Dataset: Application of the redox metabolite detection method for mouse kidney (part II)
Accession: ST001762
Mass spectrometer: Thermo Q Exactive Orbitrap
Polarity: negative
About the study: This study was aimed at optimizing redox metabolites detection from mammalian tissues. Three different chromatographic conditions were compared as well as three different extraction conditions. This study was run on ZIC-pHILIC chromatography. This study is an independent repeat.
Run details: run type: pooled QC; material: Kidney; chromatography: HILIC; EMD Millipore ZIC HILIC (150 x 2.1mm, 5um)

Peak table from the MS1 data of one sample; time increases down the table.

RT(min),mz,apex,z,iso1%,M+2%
5.28,315.034,3.0e5,-,-,-
5.28,263.041,2.2e5,1,4,-
5.28,337.014,2.2e5,-,-,-
5.28,220.009,2.1e5,-,-,-
5.28,219.014,1.5e5,-,-,-
5.28,309.026,1.4e5,-,-,-
5.28,213.982,1.4e5,-,-,-
5.28,145.051,1.3e5,-,-,-
5.28,203.104,1.2e5,-,-,-
5.28,312.173,1.2e5,-,-,-
5.28,102.056,9.6e4,-,-,-
5.28,352.990,8.5e4,-,-,-
5.28,340.204,8.2e4,-,-,-
5.31,197.006,3.0e5,-,-,-
5.31,124.004,2.1e5,-,-,-
5.31,372.971,1.9e5,-,-,-
5.31,574.969,1.8e5,-,-,-
5.31,222.982,1.0e5,-,-,-
5.31,253.120,9.5e4,-,-,-
5.31,155.993,7.8e4,-,-,-
5.33,235.082,2.3e5,-,-,-
5.33,294.055,1.4e5,-,-,-
5.33,138.942,1.3e5,-,-,-
5.33,331.008,1.2e5,-,-,-
5.36,201.024,2.4e5,-,-,-
5.36,212.980,1.6e5,-,-,-
5.36,160.950,1.6e5,-,-,-
5.36,105.019,1.2e5,-,-,-
5.36,190.989,1.1e5,-,-,-
5.36,431.588,1.1e5,-,-,-
5.36,279.109,9.6e4,-,-,-
5.36,270.135,8.0e4,-,-,-
5.38,156.030,5.6e5,-,-,-
5.38,115.021,2.5e5,-,-,-
5.38,399.237,2.2e5,-,-,-
5.38,192.998,1.6e5,-,-,-
5.38,270.976,1.5e5,-,-,-
5.41,245.048,8.7e5,1,15,-
5.41,289.037,5.6e5,1,9,-
5.41,99.009,2.8e5,-,-,-
5.41,403.057,1.9e5,-,-,-
5.41,251.004,1.8e5,-,-,-
5.41,244.064,1.3e5,-,-,-
5.41,232.925,1.2e5,-,-,-
5.41,171.066,1.1e5,-,-,-
5.41,154.985,8.5e4,-,-,-
5.43,148.033,2.0e5,-,-,-
5.43,347.044,1.4e5,-,-,-
5.43,254.221,1.0e5,-,-,-
5.43,267.233,8.4e4,-,-,-
5.46,221.012,9.9e5,-,-,-
5.46,157.123,9.4e5,-,-,-
5.46,103.015,7.1e5,-,-,-
5.46,294.994,6.0e5,1,9,-
5.46,244.051,2.5e5,-,-,-
5.46,189.004,2.4e5,-,-,-
5.46,417.007,1.6e5,-,-,-
5.46,255.032,1.3e5,-,-,-
5.46,203.104,1.2e5,-,-,-
5.46,288.041,1.0e5,-,-,-
5.46,288.053,9.7e4,-,-,-
5.46,250.145,9.6e4,-,-,-
5.46,133.031,8.7e4,-,-,-
5.48,146.046,3.4e5,-,-,-
5.48,405.066,1.6e5,-,-,-
5.48,112.986,1.4e5,-,-,-
5.48,375.023,1.4e5,-,-,-
5.48,428.933,1.2e5,-,-,-
5.48,287.990,1.2e5,-,-,-
5.48,386.082,1.1e5,-,-,-
5.48,72.970,1.1e5,-,-,-
5.48,120.999,1.0e5,-,-,-
5.48,213.186,9.0e4,-,-,-
5.48,138.002,9.0e4,-,-,-
5.48,222.982,7.8e4,-,-,-
5.50,394.987,1.4e5,-,-,-
5.51,291.089,7.4e5,-,-,-
5.51,161.046,5.5e5,-,-,-
5.51,392.048,3.2e5,1,21,-
5.51,288.986,3.1e5,1,12,3
5.51,195.076,2.8e5,-,-,-
5.51,148.994,2.1e5,-,-,-
5.51,293.997,1.7e5,-,-,-
5.51,253.039,1.5e5,-,-,-
5.51,98.025,1.2e5,-,-,-
5.51,391.065,1.2e5,-,-,-
5.51,229.049,1.1e5,-,-,-
5.51,117.056,9.8e4,-,-,-
5.51,140.978,9.6e4,-,-,-
5.51,346.058,8.0e4,-,-,-
5.52,387.078,3.2e5,-,-,-
5.53,161.009,2.4e5,-,-,-
5.53,290.093,2.3e5,-,-,-
5.53,193.080,1.6e5,-,-,-
5.53,185.009,1.3e5,-,-,-
5.53,315.056,9.5e4,-,-,-
5.53,395.137,7.8e4,-,-,-
5.55,324.167,1.3e5,-,-,-
5.55,113.024,3.4e5,-,-,-
5.55,257.089,1.7e5,1,23,-
5.55,283.104,1.3e5,-,-,-
5.55,292.093,1.3e5,-,-,-
5.55,142.087,1.2e5,-,-,-
5.55,326.188,8.9e4,-,-,-
5.58,215.054,2.7e5,-,-,-
5.58,175.019,1.3e5,-,-,-
5.58,213.982,9.5e4,-,-,-
5.60,393.085,3.1e5,1,15,-
5.60,401.012,1.9e5,-,-,-
5.60,159.030,1.5e5,-,-,-
5.60,297.046,1.1e5,-,-,-
5.60,456.940,1.1e5,1,34,-
5.60,485.169,8.6e4,-,-,-
5.63,354.141,1.9e5,1,24,-
5.63,142.999,1.8e5,-,-,-
5.63,386.974,1.3e5,-,-,-
5.63,224.011,1.3e5,-,-,-
5.63,458.903,1.3e5,-,-,-
5.63,102.056,7.8e4,-,-,-
5.65,287.008,9.3e4,-,-,-
5.65,295.885,2.0e5,-,-,-
5.65,269.126,1.9e5,1,21,-
5.65,387.152,1.4e5,-,-,-
5.65,297.883,1.3e5,-,-,-
5.65,143.035,1.3e5,-,-,-
5.65,239.077,1.0e5,-,-,-
5.65,394.931,7.8e4,-,-,-
5.68,152.002,7.9e5,-,-,-
5.68,265.025,4.6e5,-,-,-
5.68,349.081,1.0e5,-,-,-
5.68,116.929,8.7e4,-,-,-
5.68,237.008,8.4e4,-,-,-
5.70,114.020,1.1e5,-,-,-
5.70,158.127,1.1e5,-,-,-
5.70,107.934,7.8e4,-,-,-
5.73,135.971,7.8e5,-,-,-
5.73,459.601,9.0e4,2,58,-
5.78,177.041,1.6e5,-,-,-
5.78,129.056,1.5e5,-,-,-
5.78,165.997,1.4e5,-,-,-
5.80,275.996,1.6e5,-,-,-
5.80,330.070,2.0e5,-,-,-
5.80,150.002,1.7e5,-,-,-
5.80,86.000,1.6e5,-,-,-
5.80,185.009,8.3e4,-,-,-
5.80,405.171,8.1e4,-,-,-
5.83,366.987,8.6e5,1,20,-
5.83,230.010,4.2e5,-,-,-
5.83,123.999,3.0e5,-,-,-
5.83,329.048,1.2e5,-,-,-
5.83,184.098,1.2e5,-,-,-
5.83,256.020,1.1e5,-,-,-
5.83,543.140,8.6e4,-,-,-
5.83,492.171,8.3e4,-,-,-
5.83,182.989,8.2e4,-,-,-
5.85,142.999,8.1e5,-,-,-
5.85,415.009,9.3e4,-,-,-
5.87,334.078,2.3e5,1,27,-
5.89,558.141,9.9e4,-,-,-
5.90,155.002,6.9e5,-,-,-
5.90,275.004,2.6e5,-,-,-
5.90,241.020,1.8e5,-,-,-
5.90,202.109,1.8e5,-,-,-
5.90,337.042,1.7e5,-,-,-
5.90,135.025,1.6e5,-,-,-
5.90,72.993,1.5e5,-,-,-
5.90,197.031,1.3e5,-,-,-
5.90,141.017,1.1e5,-,-,-
5.90,351.105,8.3e4,-,-,-
5.92,321.001,1.3e5,-,-,-
5.92,116.035,6.8e5,-,-,-
5.92,355.052,6.7e5,-,-,-
5.92,352.089,5.6e5,1,11,-
5.92,396.971,3.0e5,-,-,-
5.92,378.988,2.9e5,1,20,-
5.92,158.119,1.6e5,-,-,-
5.92,231.099,1.4e5,-,-,-
5.92,470.111,1.4e5,1,34,-
5.92,74.025,1.2e5,-,-,-
5.92,230.115,1.1e5,-,-,-
5.95,99.009,8.7e5,-,-,-
5.95,217.083,6.1e5,-,-,-
5.95,163.025,4.0e5,-,-,-
5.95,196.073,3.7e5,-,-,-
5.95,142.015,3.1e5,-,-,-
5.95,129.032,1.5e5,-,-,-
5.95,291.008,1.4e5,-,-,-
5.95,264.109,1.0e5,-,-,-
5.95,190.072,9.7e4,-,-,-
5.95,449.240,9.0e4,-,-,-
5.95,277.050,9.0e4,-,-,-
5.95,273.073,8.2e4,-,-,-
5.97,244.008,1.1e5,-,-,-
5.97,155.010,9.4e5,-,-,-
5.97,319.079,5.4e5,1,21,-
5.97,351.056,3.8e5,1,18,-
5.97,417.007,3.5e5,1,15,12
5.97,176.093,3.2e5,-,-,-
5.97,347.037,2.9e5,1,20,-
5.97,418.099,2.8e5,1,18,-
